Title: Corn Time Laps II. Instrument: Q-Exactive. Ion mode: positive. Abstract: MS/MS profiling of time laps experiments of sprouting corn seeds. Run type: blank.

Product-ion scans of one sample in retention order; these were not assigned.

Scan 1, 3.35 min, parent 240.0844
m/z: 172.0969,87.0441,158.0814,240.0844,86.0606
Relative intensity: 100,66,26,18,3

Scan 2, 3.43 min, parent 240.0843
m/z: 172.0971,87.0441,158.0812,240.0845,78.9832,93.0056,221.9554
Relative intensity: 100,81,44,13,3,3,3

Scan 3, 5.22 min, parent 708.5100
m/z: 495.2659,607.3928,551.3282,439.2039,663.4553,383.1411,327.0794,607.3019,117.9183
Relative intensity: 100,65,61,55,46,27,8,3,2

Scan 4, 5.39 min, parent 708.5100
m/z: 495.2659,607.3917,439.2038,551.3284,663.4550,383.1407,327.0780,467.3815
Relative intensity: 100,60,58,56,49,27,10,1

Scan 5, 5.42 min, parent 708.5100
m/z: 495.2661,439.2036,607.3922,551.3284,663.4546,383.1408,327.0770
Relative intensity: 100,56,52,50,41,33,10

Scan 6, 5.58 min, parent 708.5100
m/z: 495.2659,607.3911,439.2031,663.4543,551.3279,383.1410,327.0769,359.7274,262.8010,497.2731,462.6963,427.0368,113.9938
Relative intensity: 100,60,51,50,48,33,14,2,2,2,2,2,2

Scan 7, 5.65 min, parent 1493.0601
m/z: 184.0734,86.0966,146.9818,782.5623,124.9997,781.5541,780.5552,722.4821,723.4855,721.4774,185.0761,598.4890,597.4871
Relative intensity: 100,15,12,9,6,4,3,3,2,1,1,1,1

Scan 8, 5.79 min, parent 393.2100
m/z: 172.1157,116.0529,204.0877,375.3235,81.0700,164.1722,388.6972,341.2802,152.9529
Relative intensity: 100,87,31,8,6,5,5,5,4

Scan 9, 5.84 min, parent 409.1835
m/z: 172.1155,116.0529,204.0876,391.3565,81.0699,89.0418,95.0855,86.0963,387.8741,156.1386,354.3941,130.0688,131.0386
Relative intensity: 100,77,24,4,3,3,3,2,2,2,2,2,2

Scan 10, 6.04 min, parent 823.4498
m/z: 755.4573,475.2208,325.2117,156.9640,402.8251,375.3960,168.9543,496.6953,300.7806,86.0964
Relative intensity: 100,24,19,9,6,5,4,4,4,4

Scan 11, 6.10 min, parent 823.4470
m/z: 755.4587,475.2184,325.2113,156.9636,453.2367,755.3303,655.9042,435.3348,515.5004
Relative intensity: 100,23,22,19,14,7,4,4,4

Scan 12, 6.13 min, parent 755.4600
m/z: 755.4602,325.2109,475.2203,156.9641,453.2374,124.9375,196.9954,600.5057,95.0857,303.9968,642.0519,554.6229,316.9809,491.9417,435.4095,138.9384
Relative intensity: 100,30,30,25,16,9,9,6,2,2,1,1,1,1,1,1

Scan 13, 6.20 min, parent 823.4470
m/z: 755.4592,475.2181,325.2114,156.9641,453.2394,87.9944,703.7130,775.6182,438.7243,465.3548,492.4593,78.0410,91.8702,183.2283,85.1069
Relative intensity: 100,23,19,13,7,4,4,4,3,3,3,3,3,3,3

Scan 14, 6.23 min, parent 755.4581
m/z: 755.4603,325.2113,475.2198,156.9642,453.2377,196.9956,124.9376,600.5135,406.0085,507.4919,91.9248,177.0953,558.2067,282.3111,86.9330
Relative intensity: 100,23,23,18,11,6,2,2,1,1,1,1,1,1,1

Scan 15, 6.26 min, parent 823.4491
m/z: 755.4599,325.2118,156.9642,475.2219,755.3330,820.3356,809.1417,323.1447
Relative intensity: 100,17,12,6,5,4,3,3

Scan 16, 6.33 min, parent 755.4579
m/z: 755.4598,475.2187,325.2112,156.9640,453.2387,196.9953,124.9376,198.9718,163.1495,545.5307,81.0696,169.1419
Relative intensity: 100,30,25,20,13,6,6,2,2,2,2,1

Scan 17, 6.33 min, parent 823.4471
m/z: 755.4581,475.2197,325.2121,453.2358,156.9640,626.8293,382.7415,608.3769,180.1170,170.1407,127.8313,304.8195
Relative intensity: 100,24,20,17,14,5,5,4,4,4,4,4

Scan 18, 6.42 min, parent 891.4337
m/z: 755.4599,325.2115,453.2393,156.9644,475.2204,439.0819,240.7825
Relative intensity: 100,18,10,8,8,6,4

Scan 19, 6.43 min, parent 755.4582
m/z: 755.4600,475.2199,325.2114,156.9637,453.2368,196.9950,124.9370,219.8829,689.8784,109.0175,202.8023,386.1125,216.2105,219.8058,310.9641
Relative intensity: 100,25,24,21,11,8,4,1,1,1,1,1,1,1,1

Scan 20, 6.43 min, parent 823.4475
m/z: 755.4618,325.2092,475.2194,453.2393,156.9642,755.3342,306.7740,196.9941,242.8623,190.1738,166.1984,194.0019,81.9921,89.0343
Relative intensity: 100,19,18,11,5,4,3,3,3,3,3,3,3,3

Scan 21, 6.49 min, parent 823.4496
m/z: 755.4609,475.2183,325.2120,156.9633,453.2335,803.6401,193.2420,196.9952,266.1673,771.1085
Relative intensity: 100,20,13,13,7,4,4,3,3,3

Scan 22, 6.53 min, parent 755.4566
m/z: 755.4600,475.2199,325.2118,156.9638,453.2385,124.9372,196.9944,600.5104,354.7611,144.9640
Relative intensity: 100,31,31,20,14,7,5,2,2,2

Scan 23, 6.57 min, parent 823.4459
m/z: 755.4614,325.2106,156.9635,475.2194,453.2401,351.8989,365.1463,339.8329,127.9172,239.1432,108.8431
Relative intensity: 100,20,19,9,9,6,5,5,4,4,4

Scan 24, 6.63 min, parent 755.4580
m/z: 755.4598,325.2112,475.2191,156.9640,453.2348,196.9959,124.9378,600.5080,91.9285,604.9696,419.1928
Relative intensity: 100,26,24,19,12,6,6,4,2,1,1

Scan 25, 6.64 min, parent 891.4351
m/z: 755.4582,325.2100,475.2199,156.9640,91.9256,736.5238,458.0411,201.7632
Relative intensity: 100,18,11,9,7,5,5,5

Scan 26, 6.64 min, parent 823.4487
m/z: 755.4593,325.2107,475.2168,156.9639,453.2386,91.9285,157.9448,462.3128,225.2212,308.1020,188.7836
Relative intensity: 100,24,23,16,14,5,3,3,3,3,3

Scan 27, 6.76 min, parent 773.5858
m/z: 773.5858,219.1746,203.1422,150.9518,157.0508,287.1049
Relative intensity: 100,95,11,3,3,2

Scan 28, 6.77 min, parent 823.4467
m/z: 755.4600,475.2211,325.2115,156.9638,453.2396,755.3320,91.9284,196.9947,475.2837,149.8718,436.8357,357.9462,251.2174
Relative intensity: 100,20,14,11,5,5,4,4,3,3,3,3,3

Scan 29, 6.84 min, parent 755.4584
m/z: 755.4604,325.2113,475.2200,156.9638,453.2376,196.9960,124.9380,628.5396,452.8830,193.1398,209.8713,265.9649
Relative intensity: 100,25,22,20,12,7,6,2,1,1,1,1

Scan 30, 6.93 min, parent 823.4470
m/z: 755.4605,325.2125,156.9639,475.2193,453.2392,179.8760,196.9945,172.8105,256.1491
Relative intensity: 100,18,15,15,4,3,3,3,3

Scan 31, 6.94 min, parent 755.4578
m/z: 755.4599,475.2205,325.2119,156.9640,453.2373,196.9956,124.9373,600.5096,336.7061,737.7595,482.7449,589.3121
Relative intensity: 100,29,26,23,14,9,3,2,2,1,1,1

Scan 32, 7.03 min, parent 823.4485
m/z: 755.4603,475.2139,325.2119,156.9638,453.2390,196.9953,621.4019,699.6783,278.1396,445.8776,784.5426
Relative intensity: 100,20,20,12,11,5,3,3,3,3,3

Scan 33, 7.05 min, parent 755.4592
m/z: 755.4603,475.2203,325.2112,156.9639,453.2355,196.9953,124.9375,419.1967,83.9895,280.2411,86.1075,175.1280,104.0785
Relative intensity: 100,26,22,21,15,9,8,2,1,1,1,1,1

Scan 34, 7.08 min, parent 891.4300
m/z: 755.4604,475.2194,325.2126,156.9640,453.2366,873.6157,496.0072,560.2910,102.8914,215.0244,446.1356
Relative intensity: 100,19,18,9,8,5,5,5,4,4,4

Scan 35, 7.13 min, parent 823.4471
m/z: 755.4600,325.2120,475.2193,453.2382,156.9640,755.3326,226.8479,196.9955,560.1122,266.9724,650.4865,124.9369
Relative intensity: 100,15,13,12,12,4,3,3,3,2,2,2

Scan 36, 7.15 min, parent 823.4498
m/z: 755.4591,475.2199,325.2115,156.9639,453.2383,606.3937,455.9013,772.5785,440.8535,796.6663,364.1344,233.7809,102.0451,91.9247
Relative intensity: 100,18,16,15,6,3,3,3,3,3,3,3,3,3

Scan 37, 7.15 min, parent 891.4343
m/z: 755.4586,475.2183,325.2108,156.9640,453.2354,624.9947,235.7287,416.1175,176.1592,175.7956
Relative intensity: 100,22,22,17,8,5,4,4,4,4

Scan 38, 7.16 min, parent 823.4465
m/z: 755.4609,325.2104,475.2227,453.2382,156.9636,196.9950,453.1792,436.8812,376.4316,267.9732,92.0408
Relative intensity: 100,24,17,15,14,4,4,3,3,3,2

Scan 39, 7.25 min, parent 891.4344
m/z: 755.4606,475.2205,325.2125,156.9638,258.0818,184.9125,129.0081
Relative intensity: 100,25,10,9,5,5,4

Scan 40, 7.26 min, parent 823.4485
m/z: 755.4612,475.2203,156.9638,325.2114,453.2366,755.3323,764.8118,196.9940,383.9209
Relative intensity: 100,21,17,17,13,5,4,3,3

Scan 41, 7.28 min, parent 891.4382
m/z: 755.4586,325.2117,475.2179,156.9638,598.2524,453.2425,364.0168,460.6847,80.9295,83.9671
Relative intensity: 100,27,12,9,7,6,5,5,5,4

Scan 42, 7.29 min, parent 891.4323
m/z: 755.4587,156.9637,325.2122,475.2192,453.2368,432.7707,213.9025,211.9580,237.1075,134.1298
Relative intensity: 100,11,11,10,8,6,5,5,4,4

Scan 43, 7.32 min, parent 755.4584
m/z: 755.4603,325.2113,156.9639,475.2191,453.2386,124.9374,196.9952,600.5048,419.1938,533.0588,246.2243,329.7907,132.9037,87.1206
Relative intensity: 100,21,20,19,12,7,7,3,1,1,1,1,1,1

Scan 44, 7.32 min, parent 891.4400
m/z: 755.4586,475.2199,325.2111,156.9641,447.8613,769.1060,552.2190,135.0351,85.1058
Relative intensity: 100,22,17,8,6,5,5,4,4

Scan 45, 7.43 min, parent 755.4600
m/z: 755.4603,325.2109,475.2199,156.9640,453.2389,196.9953,124.9378,419.1949,703.9636,456.9002,446.4241,191.9049,127.8659
Relative intensity: 100,26,25,23,13,7,6,2,1,1,1,1,1

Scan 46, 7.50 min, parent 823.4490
m/z: 755.4574,325.2110,475.2199,156.9632,453.2362,391.4038,174.1020,755.3337,624.8449
Relative intensity: 100,27,20,15,11,3,3,3,3

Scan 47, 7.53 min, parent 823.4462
m/z: 755.4597,156.9636,325.2094,475.2213,790.5191,642.3923,94.8570
Relative intensity: 100,18,14,7,4,3,3

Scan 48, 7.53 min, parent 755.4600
m/z: 755.4598,325.2107,475.2195,453.2372,156.9640,196.9949,124.9376,636.8524,549.5908,116.8383
Relative intensity: 100,26,24,16,14,7,6,2,1,1

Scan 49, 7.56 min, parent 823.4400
m/z: 755.4608,475.2171,325.2111,453.2372,156.9639,291.8662,193.9951
Relative intensity: 100,21,17,15,8,4,3

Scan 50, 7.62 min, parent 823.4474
m/z: 755.4592,475.2223,325.2103,156.9639,453.2386,124.9373,295.6946,99.9040,265.1323
Relative intensity: 100,20,12,12,5,4,3,3,3

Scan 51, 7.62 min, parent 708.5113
m/z: 495.2657,439.2032,607.3915,551.3284,663.4542,383.1407,327.0778,497.2732,609.3978,496.2706,665.4650,440.2090,553.3342,552.3331,251.0467,441.2086
Relative intensity: 100,56,53,50,39,29,12,3,2,2,1,1,1,1,1,1

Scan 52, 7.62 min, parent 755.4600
m/z: 755.4605,325.2114,475.2193,156.9638,453.2368,196.9952,124.9376,687.4484,478.0171,342.2252,168.1200,384.9572,80.1033
Relative intensity: 100,27,24,18,12,7,6,3,2,2,1,1,1

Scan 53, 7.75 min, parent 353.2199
m/z: 230.1400,148.0869,124.0869,83.0605
Relative intensity: 100,18,14,4
